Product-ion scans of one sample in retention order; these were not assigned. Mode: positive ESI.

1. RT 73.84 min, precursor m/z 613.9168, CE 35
peak_mz:
309.2778 337.4061 367.2004 381.4069 409.3708 441.2257 567.2798 594.9423 595.9202 596.6196
Intensity:
82 62 88 45 48 53 61 100 82 40

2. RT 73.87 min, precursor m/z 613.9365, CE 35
peak_mz:
237.1725 283.2343 347.2833 397.1458 441.3212 539.3725 550.9648 551.6065 553.2664 595.2527
Intensity:
22 26 27 23 29 31 28 22 27 100

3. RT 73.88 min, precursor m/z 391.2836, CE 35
peak_mz:
148.9567 149.9338 167.0393 278.9013 279.8461 335.1235 336.0759 350.9455 374.4520 375.2834
Intensity:
100 59 26 17 38 23 51 23 32 39

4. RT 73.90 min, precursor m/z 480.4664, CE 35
peak_mz:
181.2236 379.2758 380.2511 417.1419 420.3745 424.2107 432.1121 453.1606 462.2863 463.2239
Intensity:
24 23 30 18 33 22 23 42 100 63

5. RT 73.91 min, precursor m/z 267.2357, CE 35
peak_mz:
169.0435 175.1212 179.0788 209.0043 211.0632 225.1653 239.1816 249.1814 250.8178 251.9940
Intensity:
23 14 16 74 16 13 52 100 61 20

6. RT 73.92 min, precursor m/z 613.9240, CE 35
peak_mz:
310.6937 365.4019 367.2151 425.2830 439.3713 441.2339 483.3176 540.6133 595.4510 596.5938
Intensity:
46 75 74 73 72 56 100 54 63 63

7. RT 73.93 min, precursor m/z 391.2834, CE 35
peak_mz:
148.9023 150.0843 167.0354 278.7612 280.0208 336.0261 343.3076 351.1921 374.1830 375.1656
Intensity:
100 34 44 11 26 37 10 25 23 27

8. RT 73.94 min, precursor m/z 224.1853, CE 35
peak_mz:
182.9067 200.8029 207.0671 208.0495
Intensity:
100 5 37 6

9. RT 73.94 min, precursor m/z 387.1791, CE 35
peak_mz:
126.9636 255.1350 263.1602 281.0796 291.3172 311.1738 313.0211 329.0350 355.1801 369.2885
Intensity:
22 100 61 28 15 14 29 28 39 75

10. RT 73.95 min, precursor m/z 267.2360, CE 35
peak_mz:
81.0432 122.9626 154.8414 169.0182 185.1410 209.0814 211.1726 221.1489 249.2189 251.1407
Intensity:
16 33 18 48 24 59 16 16 100 25

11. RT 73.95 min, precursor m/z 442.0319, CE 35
peak_mz:
307.2244 308.0966 323.2340 353.2017 367.1449 368.0406 381.2798 396.7668 423.4045 424.3473
Intensity:
20 22 34 24 23 36 31 28 100 43

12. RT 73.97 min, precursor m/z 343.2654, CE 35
peak_mz:
307.3114 325.1902
Intensity:
5 100

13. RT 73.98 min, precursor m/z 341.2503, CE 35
peak_mz:
121.0499 247.2875 323.2201
Intensity:
4 4 100

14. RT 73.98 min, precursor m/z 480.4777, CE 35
peak_mz:
223.2102 340.2692 352.3208 367.1118 379.2226 420.2710 421.9912 423.1768 462.3424 463.3801
Intensity:
11 19 18 11 14 12 16 17 100 45

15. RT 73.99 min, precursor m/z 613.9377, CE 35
peak_mz:
295.3563 383.0825 410.3560 411.2842 497.4763 553.4053 554.1807 594.8106 595.4496 596.3389
Intensity:
77 76 52 100 95 56 55 72 51 59

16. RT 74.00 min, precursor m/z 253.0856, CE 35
peak_mz:
128.9334 151.0607 167.1098 179.1179 225.1344 238.0521
Intensity:
15 100 5 5 9 14

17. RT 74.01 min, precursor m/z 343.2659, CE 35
peak_mz:
325.1880
Intensity:
100

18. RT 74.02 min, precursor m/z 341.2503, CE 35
peak_mz:
323.1970
Intensity:
100

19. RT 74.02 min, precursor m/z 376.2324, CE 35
peak_mz:
109.0240 268.7555 311.0164 313.8677 316.0344 335.0083 341.3353 344.4231 358.1896 359.0520
Intensity:
12 14 12 15 24 24 50 14 100 17

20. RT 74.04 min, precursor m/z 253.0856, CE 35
peak_mz:
129.0222 150.9532 179.1913 225.1035 238.1467
Intensity:
10 100 4 10 14

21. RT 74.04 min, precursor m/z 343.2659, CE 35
peak_mz:
325.2312
Intensity:
100

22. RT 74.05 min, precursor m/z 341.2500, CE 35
peak_mz:
247.2237 323.2625
Intensity:
5 100

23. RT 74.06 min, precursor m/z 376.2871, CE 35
peak_mz:
123.1476 160.9892 241.1561 292.2014 292.9895 332.0381 333.9832 341.3664 358.2851 359.3659
Intensity:
12 16 13 11 14 28 12 37 64 100

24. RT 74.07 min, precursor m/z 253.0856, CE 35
peak_mz:
128.8719 150.9338 197.0864 225.1591 238.1381 253.0869
Intensity:
11 100 6 10 17 68

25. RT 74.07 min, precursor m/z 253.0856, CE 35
peak_mz:
129.0131 150.9435 151.9921 197.1066 198.0835 225.1659 226.1860 238.0211 239.0231
Intensity:
8 100 35 6 5 6 7 13 13

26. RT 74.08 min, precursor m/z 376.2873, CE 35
peak_mz:
171.1212 295.0226 302.2584 319.2300 329.9209 332.0859 334.8717 341.1609 358.0831 359.0685
Intensity:
12 14 15 22 17 19 24 20 100 72

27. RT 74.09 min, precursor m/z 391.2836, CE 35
peak_mz:
148.9809 149.9455 166.9158 167.8320 260.8258 280.1140 330.1876 351.1048 374.1896 375.1273
Intensity:
100 39 14 11 15 21 9 16 25 18

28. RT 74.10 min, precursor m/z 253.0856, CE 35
peak_mz:
128.9655 151.0051 151.9335 198.2130 225.0515 226.0777 238.0177 239.1573
Intensity:
7 100 36 4 5 6 16 13

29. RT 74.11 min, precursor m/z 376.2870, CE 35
peak_mz:
235.1107 299.3265 325.3309 331.7868 336.0627 340.3453 341.2818 345.2927 358.3159 359.4265
Intensity:
31 23 18 15 15 23 45 20 100 61

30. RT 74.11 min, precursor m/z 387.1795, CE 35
peak_mz:
118.9389 127.0110 181.0321 255.2507 262.9996 265.2248 281.1742 327.2496 342.9837 369.2446
Intensity:
35 41 22 37 67 46 100 23 27 71

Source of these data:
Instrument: LTQ-FT (Thermo Fisher Scientific)
Run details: blank or medium control
Study: LC-MS analysis of parsley
